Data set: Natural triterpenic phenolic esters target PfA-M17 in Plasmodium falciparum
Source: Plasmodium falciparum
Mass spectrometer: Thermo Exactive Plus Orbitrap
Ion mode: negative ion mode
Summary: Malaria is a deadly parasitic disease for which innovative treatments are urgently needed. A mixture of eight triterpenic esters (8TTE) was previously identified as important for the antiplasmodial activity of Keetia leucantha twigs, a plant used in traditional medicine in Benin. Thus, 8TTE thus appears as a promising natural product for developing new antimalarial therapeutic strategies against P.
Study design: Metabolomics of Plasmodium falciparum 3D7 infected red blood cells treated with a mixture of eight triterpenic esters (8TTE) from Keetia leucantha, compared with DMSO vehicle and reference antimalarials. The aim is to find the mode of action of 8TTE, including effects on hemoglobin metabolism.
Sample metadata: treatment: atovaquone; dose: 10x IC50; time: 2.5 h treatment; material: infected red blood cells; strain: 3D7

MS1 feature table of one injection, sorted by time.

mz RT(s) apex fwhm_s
116.928 5 7.5e5 3
96.969 5 5.3e5 4
174.956 5 5.5e5 8
174.956 12 5.4e5 9
116.928 17 9.0e5 3
96.969 20 5.9e5 12
174.956 21 4.9e5 4
116.928 22 9.7e5 4
116.928 26 1.0e6 3
116.928 32 1.1e6 6
96.969 33 5.5e5 8
174.956 33 4.8e5 11
116.928 36 1.2e6 8
96.969 36 5.6e5 16
174.956 36 4.7e5 10
201.025 40 6.9e5 7
155.001 43 8.0e5 3
116.928 45 1.2e6 3
96.969 45 5.3e5 4
226.144 45 4.7e5 10
270.170 45 3.8e5 9
116.928 46 1.3e6 11
174.956 46 4.3e5 7
234.975 46 4.2e5 40
299.005 46 4.2e5 7
232.974 46 4.1e5 6
201.025 49 4.0e6 4
202.025 49 4.9e5 4
283.027 50 1.0e6 5
365.030 51 5.3e5 6
447.033 51 4.7e5 5
156.990 52 1.2e6 3
141.013 52 7.5e5 2
143.020 54 1.1e6 3
87.045 55 4.2e6 3
223.013 55 6.2e5 7
141.004 56 4.4e5 2
156.990 56 2.5e6 4
169.047 57 8.3e5 12
141.013 58 2.9e6 6
305.028 58 4.4e5 10
305.012 59 6.0e5 8
141.062 59 4.4e5 5
141.004 59 4.2e5 2
140.970 60 4.4e5 7
141.004 60 7.4e5 3
143.020 63 2.3e6 5
223.014 66 9.5e5 9
305.014 66 7.5e5 6
140.970 67 8.3e5 3
141.013 67 4.3e6 3
140.970 68 1.1e6 7
141.004 68 1.3e6 2
141.029 68 8.1e5 2
305.029 69 1.1e6 13
387.035 69 5.4e5 13
223.014 70 1.6e6 4
305.013 70 1.3e6 7
387.011 70 6.5e5 6
634.036 71 2.5e6 14
387.012 71 9.0e5 7
723.022 71 7.3e5 13
223.026 71 4.7e5 9
715.537 71 3.8e5 13
223.013 71 1.8e6 6
305.012 71 1.5e6 4
756.036 71 1.3e6 13
223.023 71 1.3e6 13
227.100 71 5.6e5 7
732.012 72 8.3e5 10
119.034 72 4.8e5 15
169.047 72 1.8e6 13
141.004 72 1.7e6 3
764.023 72 1.0e6 11
141.012 72 9.9e5 5
141.029 72 9.9e5 3
141.023 72 7.5e5 5
797.539 72 5.6e5 14
145.097 72 4.1e5 13
797.037 73 3.9e6 19
141.026 73 1.4e6 2
141.007 73 8.5e5 3
674.033 73 8.5e5 11
141.006 73 8.4e5 5
141.033 73 8.3e5 8
682.020 73 5.0e5 10
251.050 73 4.9e5 11
333.053 73 3.9e5 17
731.009 74 3.7e6 10
141.062 74 1.5e6 9
582.977 74 8.4e5 8
664.980 74 8.3e5 7
141.009 74 8.2e5 3
418.972 74 8.2e5 5
500.975 74 8.0e5 7
141.021 74 8.0e5 5
140.971 74 7.7e5 4
140.778 74 7.3e5 3
336.969 74 5.1e5 7
127.001 74 4.8e5 7
746.983 74 4.7e5 11
772.010 74 4.6e5 7
184.058 74 1.4e6 2
102.056 74 7.6e5 2
173.103 75 3.0e6 5
236.064 75 1.6e6 4
255.106 75 1.4e6 4
266.061 75 5.8e5 3
348.064 75 4.5e5 4
419.112 75 4.4e5 4
145.061 76 3.5e6 2
154.061 76 2.8e6 5
131.045 76 2.0e6 2
299.005 76 9.0e5 3
337.109 76 6.9e5 3
283.027 76 5.6e5 3
381.008 76 5.3e5 3
318.067 76 4.3e5 4
365.030 76 4.2e5 3
217.002 76 1.6e6 3
268.040 76 9.4e5 3
295.051 76 8.6e5 3
238.030 76 6.8e5 3
320.032 76 6.5e5 2
350.043 76 6.2e5 2
201.024 76 5.9e5 3
377.054 76 4.9e5 2
402.035 76 3.9e5 2
473.072 76 3.9e5 2
186.037 77 4.0e6 2
213.048 77 3.0e6 3
104.035 77 2.7e6 2
156.027 77 2.2e6 3
309.067 77 2.2e6 2
170.043 77 1.6e6 3
113.035 77 1.1e6 2
391.069 77 9.8e5 3
403.082 77 4.1e5 3
104.035 78 3.3e6 5
146.064 78 2.3e6 2
321.079 78 2.2e6 3
401.096 78 1.6e6 3
88.040 78 1.4e6 3
263.096 78 1.3e6 2
200.053 78 9.3e5 3
272.085 78 7.2e5 3
101.024 78 5.5e5 2
483.098 78 5.4e5 3
299.096 78 5.4e5 2
311.108 78 2.6e6 3
405.141 78 2.5e6 3
89.024 78 2.4e6 2
155.001 78 2.2e6 3
268.102 78 2.1e6 2
127.051 78 1.4e6 4
240.079 78 1.4e6 10
254.087 78 1.3e6 2
364.114 78 8.2e5 2
391.125 78 8.0e5 2
128.035 78 5.4e5 5
378.130 78 4.4e5 3
334.104 78 4.0e5 3
298.113 79 3.7e6 3
118.050 79 3.2e6 5
130.050 79 2.9e6 3
237.095 79 2.8e6 3
310.113 79 6.2e5 5
237.084 79 3.4e6 6
333.078 79 1.6e6 5
88.040 79 1.3e6 3
369.143 79 1.3e6 4
237.083 79 1.3e6 6
237.104 79 5.1e5 2
130.050 80 2.9e6 4
735.267 80 1.1e6 7
113.024 81 2.0e6 4
238.088 81 1.8e6 10
101.024 81 1.2e6 5
161.045 82 2.9e6 10
119.034 82 2.5e6 6
713.285 82 1.9e6 7
180.058 82 1.8e6 10
131.034 82 6.5e5 6
236.571 82 4.0e5 3
89.024 82 3.4e6 5
143.034 82 1.7e6 6
359.118 82 1.0e6 9
149.045 82 5.9e5 10
119.034 83 2.3e6 3
114.055 83 5.0e5 2
236.992 83 4.7e5 3
131.034 84 6.3e5 6
237.103 84 3.8e5 5
237.189 85 6.1e5 9
237.085 85 1.6e6 5
237.065 85 5.9e5 8
223.019 85 5.2e5 3
215.032 86 7.4e5 10
140.011 86 3.4e6 2
114.055 87 2.8e6 6
